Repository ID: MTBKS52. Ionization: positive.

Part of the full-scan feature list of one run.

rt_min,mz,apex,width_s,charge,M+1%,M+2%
8.14,242.888,6.1e0,9,-,-,-
8.15,224.002,3.0e0,4,-,-,-
8.16,171.992,1.6e1,5,-,-,-
8.16,391.279,2.0e0,6,-,-,-
8.17,131.967,5.1e0,6,-,-,-
8.17,153.015,3.0e0,5,-,-,-
8.18,286.916,3.0e0,5,-,-,-
8.18,109.111,2.0e0,3,-,-,-
8.19,169.980,2.1e1,5,-,-,-
8.19,142.994,4.1e0,3,-,-,-
8.20,158.003,2.2e1,2,-,-,-
8.21,115.964,2.0e1,13,-,-,-
8.21,391.279,2.0e0,6,-,-,-
8.24,102.013,4.1e0,4,-,-,-
8.24,161.005,2.0e0,4,-,-,-
8.25,111.984,2.8e1,4,-,-,-
8.25,112.958,1.6e1,4,-,-,-
8.25,171.998,1.5e1,4,-,-,-
8.25,159.970,1.4e1,5,-,-,-
8.27,229.210,6.1e0,4,-,-,-
8.28,154.991,2.4e1,6,-,-,-
8.29,112.516,8.0e0,9,-,-,-
8.30,101.509,4.1e0,5,-,-,-
8.31,184.990,1.8e1,5,-,-,-
8.31,102.098,6.1e0,3,-,-,-
8.34,201.010,1.0e1,4,-,-,-
8.35,228.198,2.6e1,14,-,-,-
8.35,114.974,1.5e1,8,-,-,-
8.35,102.034,6.1e0,4,-,-,-
8.35,156.961,9.1e0,4,-,-,-
8.35,176.973,6.6e0,5,-,-,-
8.35,100.961,3.0e0,6,-,-,-
8.36,112.516,7.1e0,7,-,-,-
8.36,420.820,2.0e0,5,-,-,-
8.36,102.509,2.0e0,5,-,-,-
8.37,111.524,1.6e1,8,-,-,-
8.38,111.519,1.6e1,12,-,-,-
8.39,144.993,6.1e0,4,-,-,-
8.39,125.968,5.1e0,7,-,-,-
8.39,172.981,2.0e0,5,-,-,-
